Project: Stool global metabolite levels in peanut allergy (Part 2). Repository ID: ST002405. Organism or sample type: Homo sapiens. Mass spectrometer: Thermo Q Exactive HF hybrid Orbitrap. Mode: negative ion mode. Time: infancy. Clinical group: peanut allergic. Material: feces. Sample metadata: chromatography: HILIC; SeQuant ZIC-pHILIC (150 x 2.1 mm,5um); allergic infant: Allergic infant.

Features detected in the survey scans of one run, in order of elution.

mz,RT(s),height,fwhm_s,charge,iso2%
93.0334,304,1.6e5,14,-,-
363.1085,304,1.0e5,19,-,-
200.0561,304,9.3e4,22,-,-
243.0444,304,8.5e4,45,-,-
255.1355,304,8.0e4,29,-,-
219.0769,304,7.6e4,16,-,-
112.9848,305,3.2e5,11,-,-
196.0692,305,1.7e5,11,-,-
157.0498,305,9.4e4,13,-,-
194.0454,305,8.8e4,30,-,-
113.0129,305,7.7e4,10,-,-
159.0659,305,7.3e4,16,-,-
152.0541,305,6.5e4,21,-,-
107.8786,305,6.3e4,8,-,-
300.1353,307,3.0e5,43,-,-
131.0342,307,2.0e5,10,-,-
235.1197,307,1.8e5,27,-,-
166.0536,307,1.5e5,19,-,-
474.2077,307,1.2e5,20,-,-
191.0556,307,1.2e5,37,-,-
324.1563,307,1.1e5,10,-,-
168.0118,307,1.1e5,12,-,-
281.0931,307,9.3e4,13,-,-
235.0821,307,9.2e4,32,-,-
209.0814,307,8.5e4,37,-,-
273.1286,307,8.4e4,8,-,-
115.0756,307,8.3e4,51,-,-
244.1126,307,7.5e4,20,-,-
159.0292,309,2.0e5,15,-,-
221.1025,309,1.5e5,16,-,-
286.1736,309,1.1e5,23,-,-
87.0343,309,1.1e5,15,-,-
114.0547,309,1.1e5,23,-,-
253.0595,309,1.0e5,18,-,-
281.2487,309,8.6e4,11,-,-
259.0820,309,7.9e4,12,-,-
113.0564,309,7.7e4,13,-,-
86.3621,309,5.7e4,15,-,-
210.1244,311,3.7e5,24,-,-
177.5868,311,2.5e5,15,-,-
328.1514,311,2.2e5,48,-,-
87.0149,311,2.0e5,22,-,-
253.2031,311,1.8e5,23,-,-
243.0509,311,1.4e5,10,-,-
212.0016,311,1.3e5,8,-,-
274.1199,311,1.2e5,37,-,-
319.1508,311,1.1e5,21,-,-
114.9354,311,1.1e5,11,-,-
161.0083,311,1.1e5,8,-,-
485.2729,311,1.1e5,15,-,-
87.0335,311,9.2e4,18,-,-
205.0713,311,8.4e4,19,-,-
153.0299,311,8.4e4,7,-,-
244.1176,311,8.0e4,25,-,-
374.1092,312,2.6e5,49,-,-
117.0548,312,2.6e5,16,-,-
100.9846,312,2.5e5,38,-,-
275.1125,312,2.1e5,24,-,-
176.0384,312,2.0e5,6,-,-
196.0611,312,1.8e5,75,-,-
218.9964,312,1.4e5,12,-,-
122.0526,312,1.2e5,13,-,-
121.7928,312,7.6e4,14,-,-
107.8854,312,6.5e4,25,-,-
376.1808,314,2.4e5,40,-,-
193.0535,314,1.6e5,24,-,-
119.0492,314,1.6e5,19,-,-
283.2643,314,1.3e5,91,-,-
301.0349,314,1.3e5,10,-,-
193.9944,314,1.2e5,18,-,-
303.1756,314,8.3e4,27,-,-
294.1307,314,8.1e4,24,-,-
247.5435,314,7.9e4,22,-,-
94.0287,315,3.8e5,17,-,-
207.0770,315,2.7e5,33,-,-
487.2373,315,2.2e5,29,1,-
145.0499,315,1.6e5,8,-,-
168.0121,315,1.5e5,9,-,-
232.1187,315,1.5e5,22,-,-
291.1434,315,1.2e5,13,-,-
363.1092,315,1.1e5,8,-,-
161.0447,315,1.0e5,16,-,-
361.1290,315,9.5e4,16,-,-
181.0501,317,3.5e5,26,-,-
261.0881,317,2.8e5,37,1,-
254.1275,317,1.7e5,24,-,-
349.0775,317,1.6e5,16,-,-
121.0644,317,1.6e5,11,-,-
195.0292,317,1.2e5,23,-,-
229.0353,317,1.2e5,19,-,-
275.0926,317,1.2e5,8,-,-
206.5571,317,1.1e5,11,-,-
314.1721,317,1.1e5,27,-,-
220.1785,317,1.0e5,29,-,-
175.0967,317,9.6e4,8,-,-
473.2039,318,3.7e5,40,-,-
138.0553,318,2.6e5,19,-,-
332.1827,318,2.6e5,30,-,-
114.0551,318,2.4e5,13,-,-
227.9968,318,2.1e5,17,-,-
269.1392,318,1.6e5,27,-,-
180.0330,318,1.5e5,25,-,-
253.0569,318,1.3e5,21,-,-
387.1761,318,1.3e5,8,-,-
482.2260,318,1.1e5,15,-,-
167.0593,318,1.1e5,6,-,-
356.1827,320,4.2e5,45,-,-
261.5777,320,3.8e5,27,2,-
172.1099,320,3.6e5,20,-,-
243.6173,320,2.8e5,12,-,-
133.9910,320,2.6e5,11,-,-
94.0289,320,2.1e5,12,-,-
479.2252,320,1.7e5,15,-,-
253.1082,320,1.6e5,22,-,-
189.0592,320,1.5e5,17,-,-
163.0607,320,1.5e5,15,-,-
267.0873,320,1.3e5,19,-,-
301.1303,320,1.2e5,11,-,-
126.0553,320,9.0e4,20,-,-
226.6057,320,8.5e4,28,-,-
121.0651,322,2.9e5,25,-,-
121.0285,322,1.4e5,17,-,-
145.0499,322,1.4e5,6,-,-
324.1928,322,1.2e5,21,-,-
180.0335,322,1.2e5,15,-,-
87.0316,322,1.1e5,12,-,-
213.0337,322,1.0e5,8,-,-
233.6029,322,7.3e4,8,-,-
251.1127,322,7.1e4,8,-,-
107.8865,322,6.1e4,15,-,-
77.9469,322,6.0e4,21,-,-
359.1572,323,2.1e5,32,-,-
153.0300,323,1.8e5,11,-,-
101.0599,323,1.4e5,23,-,-
203.0557,323,1.2e5,25,-,-
241.9763,323,1.1e5,9,-,-
373.1730,323,9.2e4,15,-,-
262.0027,323,8.7e4,9,-,-
243.0876,323,8.3e4,9,-,-
131.0706,323,8.1e4,16,-,-
304.1190,323,8.0e4,11,-,-
116.0706,323,7.9e4,34,-,-
392.1198,325,3.8e5,35,1,-
357.1014,325,3.4e5,30,-,-
119.0494,325,1.6e5,11,-,-
304.1302,325,1.6e5,30,-,-
300.0662,325,1.5e5,32,-,-
459.1996,325,1.4e5,17,-,-
175.0241,325,9.5e4,17,-,-
172.6114,325,7.8e4,14,-,-
142.0583,325,7.7e4,21,-,-
119.0355,325,7.4e4,11,-,-
86.8671,325,6.9e4,11,-,-
165.0941,326,2.8e5,16,-,-
165.0177,326,2.6e5,12,-,-
345.2282,326,2.1e5,17,1,-
316.0827,326,1.9e5,17,-,-
407.1496,326,1.6e5,30,-,-
201.0764,326,1.5e5,36,-,-
292.1302,326,1.4e5,24,-,-
164.0712,326,1.4e5,17,-,-
462.1734,326,1.3e5,17,-,-
355.1033,326,1.1e5,24,-,-
392.1831,326,1.0e5,28,-,-
350.1720,326,8.2e4,22,-,-
211.0609,326,8.0e4,22,-,-
116.9336,326,7.8e4,6,-,-
245.1144,326,7.7e4,34,-,-
145.0137,326,7.5e4,22,-,-
153.0301,328,1.1e5,13,-,-
177.0222,328,8.6e4,19,-,-
275.1038,328,8.4e4,16,-,-
232.0724,328,6.4e4,16,-,-
247.0026,328,5.8e4,14,-,-
231.0714,328,5.7e4,42,-,-
121.9992,329,1.3e5,19,-,-
210.0327,329,8.4e4,22,-,-
302.1357,329,8.3e4,16,-,-
212.0564,329,6.6e4,16,-,-
169.7704,329,6.1e4,24,-,-
649.2926,329,6.0e4,12,-,-
249.0991,331,2.2e5,25,1,-
329.1830,331,1.8e5,51,-,-
167.0344,331,1.6e5,28,-,-
143.1071,331,1.6e5,34,-,-
122.0485,331,1.3e5,12,-,-
133.9911,331,1.1e5,6,-,-
283.1551,331,1.1e5,11,-,-
121.9999,331,1.1e5,18,-,-
169.0137,331,1.0e5,19,-,-
114.9355,331,1.0e5,8,-,-
171.1385,331,9.2e4,6,-,-
247.1381,331,8.7e4,22,-,-
224.0561,331,8.1e4,20,-,-
377.1226,331,7.8e4,6,-,-
210.1438,331,7.8e4,13,-,-
179.0442,331,7.3e4,13,-,-
453.1631,331,7.2e4,9,-,-
286.0932,331,6.8e4,16,-,-
367.1624,331,6.0e4,29,-,-
